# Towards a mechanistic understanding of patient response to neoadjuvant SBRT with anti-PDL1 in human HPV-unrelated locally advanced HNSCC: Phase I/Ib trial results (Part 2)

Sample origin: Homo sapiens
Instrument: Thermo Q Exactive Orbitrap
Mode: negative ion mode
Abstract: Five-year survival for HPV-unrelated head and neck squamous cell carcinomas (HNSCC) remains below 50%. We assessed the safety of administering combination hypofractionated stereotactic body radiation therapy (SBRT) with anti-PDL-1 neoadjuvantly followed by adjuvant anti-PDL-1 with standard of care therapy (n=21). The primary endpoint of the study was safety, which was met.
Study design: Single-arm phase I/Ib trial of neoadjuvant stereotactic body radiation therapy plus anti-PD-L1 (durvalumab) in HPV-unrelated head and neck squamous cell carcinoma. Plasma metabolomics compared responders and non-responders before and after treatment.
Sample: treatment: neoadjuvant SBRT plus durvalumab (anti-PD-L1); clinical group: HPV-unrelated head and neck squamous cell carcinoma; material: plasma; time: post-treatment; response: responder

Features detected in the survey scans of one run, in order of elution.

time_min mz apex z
2.33 279.075 3.2e4 -
2.33 170.058 3.1e4 -
2.33 203.044 2.8e4 -
2.33 198.065 2.6e4 -
2.33 262.048 2.5e4 -
2.33 179.023 3.9e4 -
2.33 197.065 3.2e4 -
2.34 199.045 3.5e4 -
2.34 203.068 3.5e4 -
2.34 247.073 3.3e4 -
2.34 275.080 3.0e4 -
2.34 110.023 2.7e4 -
2.34 194.021 2.5e4 -
2.35 154.027 1.4e5 -
2.35 127.016 3.7e4 -
2.35 172.070 3.5e4 -
2.35 226.060 3.0e4 -
2.36 164.009 2.3e4 -
2.36 114.008 1.2e5 -
2.36 139.014 2.5e4 -
2.38 154.027 1.4e5 -
2.39 131.024 2.7e4 -
2.40 125.009 3.3e4 -
2.40 238.073 3.2e4 -
2.40 253.048 3.1e4 -
2.40 90.016 2.6e4 -
2.40 239.032 2.5e4 -
2.40 228.063 2.3e4 -
2.41 297.243 3.6e4 -
2.41 295.807 2.7e4 -
2.41 189.060 2.7e4 -
2.41 299.259 4.5e4 -
2.41 857.518 3.7e4 -
2.41 443.242 3.0e4 -
2.41 149.082 2.7e4 -
2.41 377.300 2.7e4 -
2.43 154.027 1.2e5 -
2.43 225.185 1.1e5 -
2.43 263.080 3.1e4 -
2.43 215.057 2.6e4 -
2.43 193.051 2.6e4 -
2.43 277.095 2.4e4 -
2.44 198.061 2.9e4 -
2.44 255.063 2.8e4 -
2.44 192.015 2.4e4 -
2.44 200.045 2.1e4 -
2.44 247.048 2.1e4 -
2.44 500.278 3.6e4 -
2.44 122.054 2.0e4 -
2.49 192.015 2.3e4 -
2.49 255.100 2.1e4 -
2.49 170.071 2.1e4 -
2.49 122.071 1.7e4 -
2.50 228.063 2.1e4 -
2.50 112.986 1.9e4 -
2.51 213.185 1.0e5 -
2.51 193.039 2.3e4 -
2.53 247.073 2.9e4 -
2.53 181.015 2.5e4 -
2.53 186.053 2.1e4 -
2.54 182.034 2.3e4 -
2.55 172.070 3.1e4 -
2.55 214.109 2.4e4 -
2.55 176.093 2.1e4 -
2.55 327.233 1.3e5 -
2.55 154.027 1.1e5 -
2.55 139.014 2.8e4 -
2.55 206.031 2.6e4 -
2.55 110.023 2.4e4 -
2.55 193.051 2.2e4 -
2.55 189.060 2.2e4 -
2.55 114.018 2.1e4 -
2.55 136.033 1.7e4 -
2.56 114.008 1.0e5 -
2.56 192.015 2.5e4 -
2.57 122.054 2.6e4 -
2.57 228.064 2.5e4 -
2.57 173.029 2.4e4 -
2.57 148.070 2.4e4 -
2.57 174.053 2.4e4 -
2.57 215.104 2.2e4 -
2.57 268.059 2.2e4 -
2.57 131.023 2.1e4 -
2.57 164.009 2.1e4 -
2.57 276.100 1.9e4 -
2.57 476.278 5.2e4 -
2.57 174.049 2.9e4 -
2.57 191.093 2.5e4 -
2.57 185.070 2.4e4 -
2.57 255.100 2.4e4 -
2.57 311.168 2.2e4 -
2.57 209.046 2.1e4 -
2.57 249.064 1.9e4 -
2.57 150.049 1.8e4 -
2.58 802.560 1.2e5 1
2.58 816.575 5.0e4 1
2.58 747.566 4.3e4 -
2.58 830.592 3.5e4 -
2.58 828.575 2.9e4 -
2.58 391.316 2.8e4 -
2.58 188.045 2.1e4 -
2.60 279.075 1.6e4 -
2.60 191.020 2.6e4 -
2.60 215.057 1.8e4 -
2.62 112.986 1.9e4 -
2.62 203.093 1.6e4 -
2.62 114.008 7.9e4 -
2.62 195.054 2.1e4 -
2.62 96.031 1.8e4 -
2.63 114.018 2.1e4 -
2.63 391.305 2.0e4 -
2.63 443.242 1.8e4 -
2.63 198.065 1.6e4 -
2.64 122.022 2.3e4 -
2.64 238.073 1.4e4 -
2.66 885.550 1.3e5 -
2.66 887.556 2.4e4 -
2.66 150.049 1.6e4 -
2.68 114.008 8.1e4 -
2.68 557.497 5.0e4 -
2.68 377.300 2.7e4 -
2.68 122.054 1.7e4 -
2.69 134.893 7.3e4 -
2.69 253.809 1.9e4 -
2.70 154.027 1.1e5 -
2.71 886.553 6.7e4 -
2.71 175.036 2.0e4 -
2.71 255.100 2.0e4 -
2.71 236.057 1.6e4 -
2.71 196.038 1.5e4 -
2.71 110.023 2.0e4 -
2.71 127.016 2.0e4 -
2.72 194.021 1.6e4 -
2.73 255.063 1.7e4 -
2.73 189.060 1.6e4 -
2.74 826.560 6.3e4 -
2.75 840.576 3.1e4 -
2.75 828.575 2.7e4 -
2.75 96.031 2.2e4 -
2.76 114.008 8.7e4 -
2.76 127.015 2.2e4 -
2.76 164.057 1.8e4 -
2.76 175.049 1.6e4 -
2.76 228.064 1.6e4 -
2.77 609.528 1.7e5 1
2.77 134.893 1.6e5 -
2.77 325.238 1.4e5 -
2.77 375.221 9.4e4 -
2.77 136.890 4.6e4 -
2.79 445.332 3.9e4 -
2.79 792.532 2.3e4 -
2.80 125.009 2.6e4 -
2.80 127.015 2.3e4 -
2.80 104.000 2.1e4 -
2.80 100.022 2.0e4 -
2.80 112.014 2.0e4 -
2.80 83.000 1.9e4 -
2.80 122.054 1.8e4 -
2.80 151.014 1.7e4 -
2.80 173.029 1.5e4 -
2.81 114.008 8.7e4 -
2.81 182.034 2.4e4 -
2.81 199.080 2.3e4 -
2.81 91.005 1.7e4 -
2.81 150.041 1.8e4 -
2.81 279.111 1.8e4 -
2.81 841.578 1.8e4 -
2.81 166.061 1.7e4 -
2.81 186.053 1.6e4 -
2.82 827.564 3.5e4 1
2.82 172.070 2.5e4 -
2.82 325.184 1.7e4 -
2.82 861.549 2.6e4 -
2.84 154.027 7.3e4 -
2.86 174.049 2.6e4 -
2.86 268.059 2.3e4 -
2.86 117.032 1.8e4 -
2.87 305.248 9.6e4 -
2.88 154.027 1.1e5 -
2.88 127.015 2.5e4 -
2.90 193.039 2.9e4 -
2.90 116.011 2.2e4 -
2.91 267.233 1.8e5 -
2.91 134.011 2.9e4 -
2.91 277.095 2.8e4 -
2.91 166.040 2.5e4 -
2.91 182.023 2.0e4 -
2.92 120.027 2.2e4 -
2.92 168.056 2.1e4 -
2.93 154.027 1.3e5 -
2.93 109.027 3.4e4 -
2.93 112.014 2.4e4 -
2.95 110.023 2.8e4 -
2.95 139.014 2.6e4 -
2.95 125.009 2.2e4 -
2.96 192.015 2.3e4 -
2.96 253.809 2.1e4 -
2.97 91.005 2.9e4 -
2.97 117.032 2.6e4 -
2.97 157.027 3.4e4 -
